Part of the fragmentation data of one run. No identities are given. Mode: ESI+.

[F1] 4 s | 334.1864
<pre>
99.0514 21.4
101.0372 51.1
109.1119 32.9
111.0686 23.4
113.0424 29.4
115.1292 27.7
123.0340 19.3
149.0268 20.0
167.1161 18.0
169.0535 41.3
171.0865 50.1
298.9882 20.6
316.0540 46.6
317.1301 100.0
</pre>

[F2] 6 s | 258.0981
<pre>
198.1171 5.7
199.1003 5.5
212.1244 5.1
223.2039 8.3
240.1212 27.3
241.1963 100.0
</pre>

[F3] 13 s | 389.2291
<pre>
301.1639 9.9
303.9206 9.2
305.0634 9.1
307.0492 10.8
329.0460 20.8
331.0698 8.7
333.1269 12.8
345.0762 20.5
347.2947 9.6
353.1062 15.5
354.1606 10.9
355.1849 9.5
371.1516 88.1
372.1351 100.0
</pre>

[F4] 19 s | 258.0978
<pre>
223.1538 13.6
240.1519 24.8
241.0487 100.0
</pre>

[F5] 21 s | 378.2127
<pre>
97.0654 52.8
99.0436 100.0
101.0588 38.8
111.0438 38.5
113.0602 49.7
115.0746 45.9
121.0985 31.9
145.8283 39.7
151.1110 33.4
234.0211 33.9
360.1115 75.4
</pre>

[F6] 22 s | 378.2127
<pre>
97.1195 26.1
99.0209 20.6
101.1276 13.8
113.0021 21.0
115.0636 18.8
141.1375 20.7
155.0389 15.9
157.0764 24.5
248.0716 18.9
317.9915 29.8
336.9813 17.3
343.1716 28.9
360.1171 96.7
361.1519 100.0
</pre>

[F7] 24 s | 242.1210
<pre>
156.0948 13.4
156.9809 15.2
172.1228 8.1
181.0699 9.4
182.1506 32.1
183.1118 5.5
184.1941 11.5
196.2507 18.2
196.9979 4.6
198.0345 14.9
200.1469 21.7
206.0723 6.0
224.1307 100.0
225.1758 68.1
</pre>

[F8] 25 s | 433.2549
<pre>
275.0760 24.1
289.1200 18.6
313.2072 10.1
321.0422 30.4
322.9586 24.5
345.1989 16.6
371.1537 12.5
373.0039 41.6
375.2128 14.1
389.0418 17.3
397.2245 22.1
398.2917 12.6
415.1960 100.0
416.2993 77.3
</pre>

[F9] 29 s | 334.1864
<pre>
97.0300 35.4
99.1039 27.7
109.0427 17.7
113.1094 30.0
115.0198 29.3
123.1198 14.5
149.1046 21.7
157.1590 14.4
167.1089 15.5
169.1355 36.7
171.1228 32.2
271.1159 14.7
316.2460 35.8
317.1371 100.0
</pre>

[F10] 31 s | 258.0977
<pre>
197.9567 6.3
213.1355 16.2
216.9802 5.1
222.2444 4.7
223.1029 7.5
240.3013 20.7
241.2085 100.0
</pre>

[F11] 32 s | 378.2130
<pre>
97.0646 100.0
99.0443 57.5
113.0594 57.5
115.0759 37.8
118.8640 32.8
141.0918 42.0
189.2049 28.3
240.2727 33.5
341.3983 34.0
360.1141 56.6
</pre>

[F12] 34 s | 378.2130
<pre>
99.0436 25.1
113.0675 18.1
115.1288 15.9
123.1075 11.2
157.0591 16.3
169.2081 13.2
288.1916 9.5
293.0067 9.7
315.0015 15.8
318.2262 11.3
332.9432 25.4
343.2769 22.1
360.2251 77.5
361.1528 100.0
</pre>

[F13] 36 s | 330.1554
<pre>
145.1382 4.7
207.0298 9.4
245.0675 7.1
253.0733 9.7
255.1408 6.6
257.9669 6.0
259.1808 4.9
267.2250 4.8
270.2849 5.3
271.1932 9.2
285.1505 6.1
295.1032 8.7
312.2424 22.0
313.1702 100.0
</pre>

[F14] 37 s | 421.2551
<pre>
307.0714 7.5
317.2153 7.6
321.2083 13.7
333.3152 10.6
336.0909 9.5
361.1493 19.5
363.1439 22.0
375.1632 10.6
377.1197 10.7
379.0991 6.7
385.2445 12.2
393.2437 6.5
403.2118 100.0
404.1400 28.8
</pre>

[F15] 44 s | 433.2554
<pre>
289.2112 17.4
313.1049 13.3
321.0202 59.2
322.9542 24.4
335.0367 13.1
345.1806 25.3
359.2565 14.9
373.0251 49.0
375.2469 19.0
389.0947 17.2
397.1890 15.6
398.1942 12.8
415.1470 100.0
416.2036 76.4
</pre>

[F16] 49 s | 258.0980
<pre>
212.9878 8.8
223.1331 6.5
240.1671 14.7
241.1232 100.0
</pre>

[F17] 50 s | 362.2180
<pre>
99.0048 10.2
101.0979 10.0
113.0965 8.7
115.0839 7.0
123.1516 10.2
157.0972 6.2
285.1464 6.5
302.0636 5.9
303.9661 5.9
319.0801 7.9
327.0985 13.9
344.2375 29.6
345.1571 100.0
362.2206 10.1
</pre>

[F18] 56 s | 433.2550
<pre>
275.2745 24.0
289.2475 29.1
321.0362 55.5
322.8539 54.4
329.2062 20.4
345.1620 21.8
370.1229 15.6
373.1477 49.4
375.1549 31.2
387.2969 15.2
389.2799 15.2
398.2430 23.0
415.2339 100.0
416.3295 92.3
</pre>

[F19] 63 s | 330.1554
<pre>
186.1365 4.4
207.0414 5.0
244.8791 1.9
253.2079 5.9
256.0946 2.3
267.1664 2.7
268.2368 2.0
270.3239 4.5
272.0156 2.6
284.2311 1.9
295.1638 3.8
312.1832 7.9
313.1669 31.4
330.1570 100.0
</pre>

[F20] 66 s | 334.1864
<pre>
97.0190 36.6
101.1357 30.0
109.0890 19.1
111.1380 20.1
113.0821 24.4
115.0939 17.1
149.0733 20.3
157.0355 14.4
167.1053 22.9
169.0276 24.0
171.1274 41.0
299.2758 21.2
316.1982 33.2
317.1718 100.0
</pre>

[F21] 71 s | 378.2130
<pre>
97.0068 28.7
99.0321 22.9
101.0597 14.1
109.1206 13.2
113.0137 17.8
115.0856 20.6
140.9991 14.1
248.0282 16.1
318.1173 30.2
320.2128 14.2
321.0966 14.1
343.2085 47.5
360.1643 71.7
361.1517 100.0
</pre>

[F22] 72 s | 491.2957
<pre>
360.7951 11.7
371.1938 11.2
379.1521 13.5
403.3008 17.1
429.1390 16.2
431.1334 48.7
432.1244 16.0
433.2126 41.4
447.2361 22.7
455.1774 13.4
456.1884 22.2
463.9892 13.3
473.1885 100.0
474.1685 57.1
</pre>

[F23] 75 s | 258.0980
<pre>
198.1690 6.9
213.2187 7.5
216.1357 5.9
223.1788 9.6
240.1389 26.0
241.1483 100.0
258.0952 89.3
</pre>

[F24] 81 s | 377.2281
<pre>
151.0289 9.8
279.0411 8.1
289.1500 11.7
295.1487 8.1
315.2207 8.4
317.1295 41.9
319.2485 35.4
331.2992 17.3
332.3680 8.0
333.1481 10.6
335.0822 9.3
349.1545 10.1
359.2108 100.0
360.1752 41.1
</pre>

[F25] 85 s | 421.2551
<pre>
163.1333 6.8
217.2074 10.4
265.1744 9.8
323.0769 8.2
333.2647 8.6
347.2497 6.8
359.3830 12.2
361.0936 40.9
363.1986 22.1
375.2768 13.2
377.1656 16.6
385.3461 9.7
403.1807 100.0
404.2556 17.6
</pre>

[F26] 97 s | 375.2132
<pre>
277.1259 18.7
287.1872 20.9
291.0442 12.4
315.0939 21.4
317.0407 19.8
319.0940 16.2
329.2929 13.6
330.9105 9.4
333.1405 10.5
339.2893 14.8
340.2186 12.8
357.1490 100.0
358.1302 77.7
375.2141 62.1
</pre>

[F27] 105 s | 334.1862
<pre>
97.0506 31.3
99.0248 17.7
101.0406 33.3
109.0990 20.6
111.0430 17.3
113.1114 25.9
141.0823 17.4
149.0413 22.4
167.0798 18.2
169.1129 32.3
171.0654 40.2
316.2120 32.7
317.1236 100.0
334.1862 31.2
</pre>

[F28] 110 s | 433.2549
<pre>
275.1850 19.5
289.0578 14.1
313.2423 17.3
320.9329 48.9
322.9734 18.0
345.1082 24.3
348.0082 11.6
371.1117 15.6
373.0434 45.2
375.0183 18.7
389.0764 28.8
398.2379 13.6
415.1519 100.0
416.2533 71.8
</pre>

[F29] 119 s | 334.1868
<pre>
97.1160 39.2
101.0665 30.0
109.1272 22.7
111.0891 23.3
113.1099 31.9
115.1193 22.7
149.0841 26.9
157.1240 21.7
169.1248 20.7
171.0422 33.1
257.1284 18.9
299.1324 32.1
316.2497 33.1
317.2053 100.0
</pre>

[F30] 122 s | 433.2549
<pre>
275.1761 18.3
289.1020 10.9
320.9687 50.4
322.9633 14.4
335.0716 10.7
348.0103 10.6
371.1193 9.6
373.0761 20.3
375.1891 30.1
387.2898 9.0
397.2529 13.9
398.2375 11.6
415.2465 86.4
416.2096 100.0
</pre>

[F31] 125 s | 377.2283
<pre>
275.2541 7.5
278.9181 9.1
289.1914 9.1
315.1784 5.6
316.9517 33.9
319.1715 10.5
329.3082 6.0
331.3340 17.1
333.1490 5.5
335.4144 11.0
341.3110 17.7
342.2284 11.4
359.1233 100.0
360.1967 24.9
</pre>

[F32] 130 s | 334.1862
<pre>
97.1177 32.3
99.0843 18.5
101.0673 36.1
113.0918 23.9
115.0126 22.2
123.1243 13.3
155.1824 13.3
157.1557 15.8
167.1356 15.4
169.1534 23.2
171.1295 29.1
299.0171 23.7
316.2101 28.4
317.1437 100.0
</pre>

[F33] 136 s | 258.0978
<pre>
104.1086 16.0
198.1971 5.4
212.1823 20.9
213.2291 12.6
214.1602 5.7
216.1578 6.8
222.2511 8.4
223.1788 14.0
226.1541 5.0
240.1112 64.7
241.1253 100.0
</pre>

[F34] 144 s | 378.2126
<pre>
97.1232 16.2
99.0542 25.5
113.1054 19.8
115.0082 24.9
123.0696 29.0
157.0560 13.2
169.1760 13.1
248.1659 16.6
315.1459 19.3
337.1576 24.0
342.2658 14.1
343.2281 32.4
360.2126 100.0
361.1648 62.7
</pre>

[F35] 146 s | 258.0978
<pre>
213.1086 11.0
223.1020 6.9
226.0842 5.5
240.1539 25.7
241.1325 100.0
</pre>

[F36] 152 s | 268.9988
<pre>
104.9923 100.0
186.9959 41.4
</pre>

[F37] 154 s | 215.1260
<pre>
81.0366 6.4
123.1235 8.1
129.0101 9.7
136.9441 7.4
141.1056 6.1
155.0931 11.2
157.0939 6.6
169.1540 15.6
171.1893 26.3
173.1940 7.3
179.1953 13.3
183.0786 39.6
187.1014 8.3
197.1452 100.0
</pre>

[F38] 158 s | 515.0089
<pre>
104.9923 33.5
186.9957 100.0
268.9991 47.1
</pre>

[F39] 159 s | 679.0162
<pre>
104.9922 11.1
186.9957 48.5
268.9990 100.0
</pre>

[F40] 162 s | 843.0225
<pre>
514.9273 16.0
596.9354 5.3
678.0139 6.2
678.9631 100.0
760.9126 43.0
</pre>

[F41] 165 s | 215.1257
<pre>
97.0784 12.1
121.1351 10.8
126.1648 8.5
128.1578 9.3
133.0408 43.8
145.0369 18.9
155.0194 8.9
169.1082 10.3
170.9956 18.6
173.1049 8.6
179.1180 21.5
183.1710 26.7
197.1811 100.0
198.1505 7.5
</pre>

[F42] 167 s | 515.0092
<pre>
104.9923 34.6
186.9958 100.0
268.9991 46.3
</pre>

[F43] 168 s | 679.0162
<pre>
104.9922 11.3
128.9536 6.7
186.9956 50.0
268.9989 100.0
</pre>

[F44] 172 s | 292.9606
<pre>
128.9537 100.0
179.0682 11.1
205.1565 6.0
233.1156 6.8
234.9182 11.6
275.1622 5.2
</pre>

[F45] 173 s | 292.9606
<pre>
123.1298 7.2
128.9235 19.6
163.0838 9.1
179.1391 18.2
205.0760 20.6
233.0737 26.3
235.2027 25.6
237.0818 8.7
247.2263 15.6
251.1611 8.6
257.1515 11.5
261.1922 6.5
275.2443 100.0
276.1553 12.5
</pre>

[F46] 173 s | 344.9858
<pre>
104.9923 69.7
123.0415 4.9
128.9537 38.3
180.9788 6.0
200.0734 5.2
262.8988 23.2
262.9819 100.0
271.1132 4.5
280.9099 9.1
285.0721 8.5
318.9010 4.7
</pre>

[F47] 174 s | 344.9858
<pre>
123.0901 12.7
128.9374 10.1
197.1478 11.7
213.1526 14.9
255.1186 11.8
257.1920 10.5
262.9333 96.9
271.0913 47.3
285.0978 44.6
287.0571 28.5
300.9923 12.5
313.2489 13.2
327.1874 100.0
328.1889 38.8
</pre>

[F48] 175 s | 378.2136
<pre>
97.0646 17.2
99.0436 25.5
125.0584 10.3
126.1105 13.6
128.9536 100.0
131.0705 14.8
141.0915 18.4
156.0813 22.0
167.0342 19.2
183.2326 10.2
185.9397 11.3
234.9181 19.0
351.9120 11.6
360.2219 15.0
</pre>

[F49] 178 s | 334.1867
<pre>
97.0977 36.0
99.0510 21.6
113.0328 16.8
115.1376 34.4
123.1008 14.3
149.1220 15.3
157.1873 13.5
167.0733 18.0
169.1967 25.4
171.1701 27.5
257.2248 15.3
299.2567 21.2
316.2975 49.4
317.2612 100.0
</pre>

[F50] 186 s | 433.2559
<pre>
127.1020 14.2
211.0981 15.3
275.0995 23.3
289.1627 16.4
320.9965 61.8
322.9506 36.1
335.1384 14.4
359.2733 15.8
373.1333 49.7
375.1326 25.1
389.0654 26.5
397.4023 21.8
415.1382 75.1
416.1516 100.0
</pre>

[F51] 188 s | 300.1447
<pre>
240.1031 5.4
254.1346 5.6
256.1026 4.2
282.2808 57.7
283.1485 100.0
</pre>

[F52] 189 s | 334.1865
<pre>
97.0589 37.2
99.0690 18.5
101.0481 29.4
113.0482 29.5
115.1223 24.5
149.1877 23.8
157.1084 14.1
167.1983 20.2
169.1866 43.8
171.1885 25.3
257.2614 14.3
299.2074 27.2
316.2456 22.3
317.1852 100.0
</pre>

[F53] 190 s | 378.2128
<pre>
91.9663 35.2
97.0648 88.9
99.0440 100.0
113.0603 52.8
115.1450 44.8
123.0806 61.8
127.8770 38.2
131.0705 60.4
148.8620 36.1
256.0258 41.1
313.3561 40.9
341.1114 38.4
</pre>

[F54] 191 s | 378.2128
<pre>
97.0863 11.6
99.1031 25.6
101.1024 12.9
111.0941 18.2
113.1131 11.4
115.1481 23.1
141.1011 18.0
293.0320 15.9
318.0328 18.2
319.1263 16.3
336.1512 10.1
343.2012 28.1
360.2870 100.0
361.2014 50.9
</pre>

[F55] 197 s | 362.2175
<pre>
97.0759 7.8
113.1344 12.7
123.1629 5.9
157.0466 5.8
171.1437 4.4
213.1473 5.8
299.2712 4.5
302.1212 9.3
303.1992 8.3
305.1089 4.1
317.0737 5.1
327.3179 13.3
344.1404 23.2
345.2044 100.0
</pre>

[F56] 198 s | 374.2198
<pre>
217.0451 12.6
273.1946 10.9
287.3238 14.9
288.1607 13.3
291.1150 15.0
315.0436 34.8
317.1577 18.0
318.2615 12.2
319.1176 18.3
331.0255 15.9
339.3423 16.7
340.2307 11.0
357.2079 100.0
358.2041 90.6
</pre>

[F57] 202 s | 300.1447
<pre>
168.1937 5.5
237.1685 8.6
240.1360 7.7
241.1283 4.8
254.2332 12.9
282.2420 43.8
283.1261 100.0
</pre>

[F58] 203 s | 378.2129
<pre>
97.0647 96.0
99.0436 100.0
114.1183 37.5
123.0795 51.3
138.0922 38.8
139.8172 40.5
281.2012 40.8
</pre>

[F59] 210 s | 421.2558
<pre>
263.2004 13.5
281.2543 6.9
307.2656 7.2
339.0615 8.7
359.3290 7.4
361.2151 35.0
363.2581 26.6
375.3982 11.1
377.0136 19.3
379.2701 6.3
385.2129 16.6
386.0986 13.1
403.2380 100.0
404.1535 19.6
</pre>

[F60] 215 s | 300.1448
<pre>
237.0228 5.1
240.0557 7.0
241.0164 4.0
254.2698 7.8
264.1728 6.3
265.1203 8.2
282.1813 47.8
283.1289 100.0
</pre>

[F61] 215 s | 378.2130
<pre>
95.0489 56.8
97.0646 55.1
99.0442 100.0
101.0602 57.4
113.0602 72.1
115.0750 77.3
141.0906 71.9
173.1265 44.9
290.2471 48.6
296.9655 49.5
343.3057 55.3
360.1120 92.8
360.1948 53.4
360.2558 59.9
</pre>

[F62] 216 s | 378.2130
<pre>
97.0870 14.9
99.0946 38.2
113.1425 25.2
115.1570 15.3
123.0659 16.2
157.1561 25.4
291.1133 14.3
320.3221 17.4
321.1150 17.8
334.2105 20.0
343.1728 38.2
355.1910 14.6
360.1638 100.0
361.1967 98.7
</pre>

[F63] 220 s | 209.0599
<pre>
135.1691 5.3
139.1852 10.2
149.0510 32.2
153.1944 5.6
163.1998 12.2
167.1457 38.1
173.1756 5.1
181.1167 11.3
182.2242 10.8
191.1092 100.0
192.0208 9.5
</pre>

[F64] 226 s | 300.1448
<pre>
168.1697 4.6
225.2571 5.3
237.1944 5.1
241.2154 13.7
254.1244 7.9
264.1146 7.9
265.2361 6.0
282.2682 55.9
283.1946 100.0
</pre>

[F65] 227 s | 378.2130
<pre>
97.0642 70.4
99.0432 65.5
101.0605 62.9
115.0759 100.0
128.9573 57.4
141.0922 65.2
217.2644 49.8
360.1253 44.5
360.1920 52.8
</pre>

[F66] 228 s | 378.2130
<pre>
95.1252 16.2
111.0397 18.3
112.9659 18.7
115.1149 16.2
125.1453 12.2
157.0840 16.9
248.1653 16.6
315.1470 16.8
318.1498 20.7
319.1349 19.2
320.1517 14.5
343.1613 28.8
360.2418 100.0
361.1220 79.9
</pre>

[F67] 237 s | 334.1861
<pre>
97.0764 41.1
99.0312 20.1
101.0819 31.1
109.1348 18.7
111.1125 20.0
113.0481 24.0
115.0746 21.7
149.0836 25.5
169.1481 32.3
171.0482 48.2
274.1469 16.3
299.1022 25.7
316.0742 32.8
317.0746 100.0
</pre>

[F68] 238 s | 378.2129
<pre>
97.0649 55.4
99.0437 100.0
101.0596 53.5
114.0466 32.5
182.1431 38.5
262.0484 46.3
262.7675 44.5
360.2190 62.4
</pre>

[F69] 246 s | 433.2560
<pre>
141.1483 8.6
275.2216 12.7
320.9472 36.0
322.9998 21.0
345.1893 17.3
373.1555 14.7
375.1454 20.5
382.2591 8.2
387.4081 11.3
389.3259 13.3
397.2055 18.7
398.2469 12.6
415.1356 100.0
416.1848 70.2
</pre>

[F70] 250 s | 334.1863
<pre>
97.0493 37.7
99.1080 22.4
101.0588 38.4
109.1218 18.7
113.0849 31.4
115.0906 33.8
149.1126 24.7
157.1260 21.9
167.1546 18.6
169.1786 24.4
171.1847 36.4
299.1010 23.2
316.2212 26.3
317.1081 100.0
</pre>

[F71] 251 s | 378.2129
<pre>
97.0644 100.0
99.0438 92.1
110.9382 39.6
115.0754 61.3
123.0806 70.4
141.0913 46.2
179.0941 41.4
194.8826 37.4
222.8783 38.7
292.2668 40.0
300.9580 42.1
353.2546 39.2
360.2267 43.7
</pre>

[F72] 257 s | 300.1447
<pre>
222.9962 1.4
240.0796 1.6
241.1365 4.2
254.2411 4.7
255.1640 1.6
264.0485 1.5
282.1798 5.0
283.1570 29.7
300.1445 100.0
</pre>

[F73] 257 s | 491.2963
<pre>
97.0642 14.5
103.9072 10.3
123.0800 13.4
142.9487 17.8
146.1456 13.2
164.9202 21.8
213.0541 19.9
248.1754 11.1
277.7332 12.5
296.7827 12.6
357.1450 36.1
371.1623 100.0
390.3624 11.1
</pre>

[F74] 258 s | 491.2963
<pre>
321.0749 7.9
371.2575 20.5
393.1667 11.4
401.1007 9.1
403.1391 24.0
405.2982 7.9
429.3144 10.6
431.1418 35.4
433.2460 18.7
435.2372 9.0
447.1009 12.5
456.1876 14.5
473.1431 100.0
474.2017 48.9
</pre>

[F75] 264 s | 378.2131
<pre>
85.0619 14.8
97.1073 23.5
99.0686 32.3
101.0686 14.1
111.1306 24.4
113.0843 15.4
115.0615 26.8
157.1100 29.3
317.9130 32.2
320.0118 15.8
342.2874 21.6
343.2525 23.4
360.2288 100.0
361.1652 54.0
</pre>

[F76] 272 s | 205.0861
<pre>
119.0817 4.6
123.1513 15.2
145.0673 8.3
146.9623 17.4
149.1055 100.0
161.0129 16.1
163.1263 33.3
177.1592 13.8
187.1086 58.8
188.1535 8.8
</pre>

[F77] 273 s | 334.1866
<pre>
101.0510 53.3
109.1262 21.0
113.1110 36.0
115.0168 32.7
141.0822 14.7
149.1524 22.9
157.0139 20.1
167.0595 27.0
169.1888 30.8
171.1186 38.6
274.2825 14.4
299.1511 27.1
316.3573 48.0
317.1366 100.0
</pre>

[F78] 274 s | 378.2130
<pre>
97.0645 100.0
99.0443 68.1
113.0602 60.3
114.8977 43.2
115.0750 78.0
123.0805 72.4
138.0924 40.2
139.0867 44.2
141.0912 73.5
215.8850 40.2
231.8760 37.3
262.0485 48.8
360.2104 53.8
360.2700 56.9
</pre>

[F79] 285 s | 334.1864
<pre>
97.0746 31.9
99.1375 12.9
101.1135 26.3
109.0234 20.1
111.1282 13.9
113.1245 20.4
115.0659 22.3
149.1227 19.2
167.0977 17.8
169.0817 27.1
171.1185 31.5
298.9942 14.6
316.0558 29.5
317.0554 100.0
</pre>

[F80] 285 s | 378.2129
<pre>
97.0646 100.0
99.0435 67.2
106.9031 40.4
107.8686 48.1
115.0760 56.3
123.0806 64.1
141.0914 99.2
162.9125 42.4
164.2026 43.0
262.0481 76.0
279.0567 44.9
360.2084 48.3
360.2833 35.9
</pre>

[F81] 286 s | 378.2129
<pre>
97.1356 41.5
99.1117 47.2
111.1490 33.6
113.0620 28.3
115.0795 64.4
123.1580 23.9
248.2218 36.0
318.1767 31.2
320.1613 20.8
337.0550 20.4
342.3088 18.3
343.1315 43.7
360.2432 100.0
361.1461 86.0
</pre>

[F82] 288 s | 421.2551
<pre>
287.2560 7.8
321.3509 8.0
333.2280 17.2
339.1019 10.4
361.1678 39.8
363.1769 24.5
375.2965 10.4
377.1584 10.7
379.0844 14.7
380.2787 7.5
385.3500 12.0
403.1924 100.0
404.2305 20.4
412.3444 8.4
</pre>

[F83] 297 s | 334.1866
<pre>
97.1092 38.9
101.0347 48.2
111.0707 19.8
113.0696 45.0
115.0246 17.6
141.1306 15.7
149.1129 26.0
167.0946 19.2
169.0668 26.0
171.0060 40.2
257.1796 15.1
299.1715 25.4
316.2864 42.0
317.1768 100.0
</pre>

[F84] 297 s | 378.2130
<pre>
97.0648 100.0
99.0439 79.7
106.0740 29.7
113.0593 58.1
115.0754 49.0
123.0804 60.7
131.0703 38.5
141.0917 38.5
165.0942 34.8
227.7800 30.8
262.0467 48.7
280.0626 37.9
355.1057 31.9
360.1158 34.8
</pre>

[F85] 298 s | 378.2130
<pre>
97.0155 15.0
99.0742 23.6
111.1471 17.0
113.0526 16.3
115.0918 17.5
123.1448 23.7
141.0955 23.8
248.0378 17.1
320.1857 18.8
337.1163 14.3
343.1569 27.5
355.1702 14.2
360.1302 100.0
361.1550 65.3
</pre>

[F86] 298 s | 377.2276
<pre>
123.0803 27.8
132.9881 17.5
134.9063 12.6
142.8597 15.1
235.0643 38.1
249.7251 11.4
253.2601 13.7
261.0438 100.0
279.0544 79.9
317.1460 16.0
359.2543 14.7
374.0598 15.8
</pre>

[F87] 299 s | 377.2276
<pre>
195.0951 8.5
215.0681 7.4
261.1528 10.6
289.3293 11.5
315.2711 18.8
317.0715 25.0
319.1253 7.2
331.2086 10.9
333.2400 11.5
342.2735 15.0
345.3231 11.2
349.2628 9.9
359.2133 100.0
360.1657 32.9
</pre>

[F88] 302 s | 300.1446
<pre>
109.0145 4.1
168.0638 6.4
199.2041 5.2
200.1344 8.8
254.2250 9.1
282.2017 32.8
283.0843 100.0
</pre>

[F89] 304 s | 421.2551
<pre>
239.1801 11.0
301.1614 9.1
333.2986 19.4
337.1322 6.4
345.2483 6.3
361.1764 17.8
363.1343 19.5
375.2902 10.2
377.1249 15.4
385.2498 14.4
386.1845 7.0
389.1902 6.9
403.2170 100.0
404.0953 12.8
</pre>

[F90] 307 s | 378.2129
<pre>
97.0644 100.0
99.0435 86.0
101.0583 37.2
109.1005 40.9
115.0751 54.8
123.0804 44.6
141.0911 65.7
142.0979 49.0
204.8698 34.9
239.9095 37.4
280.0575 41.2
283.0434 34.1
360.1150 40.0
360.2169 32.7
</pre>

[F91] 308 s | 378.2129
<pre>
97.0812 17.1
99.0910 24.6
111.0796 17.1
113.0555 44.2
115.1279 31.7
123.0710 17.8
248.2632 17.0
315.2030 13.7
318.3217 17.4
337.1686 23.0
343.2173 18.4
355.1522 19.1
360.1840 100.0
361.2754 70.3
</pre>

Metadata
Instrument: LTQ Velos ETD
Run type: blank
Method: lipidomics LC-MS/MS positive mode
Dataset: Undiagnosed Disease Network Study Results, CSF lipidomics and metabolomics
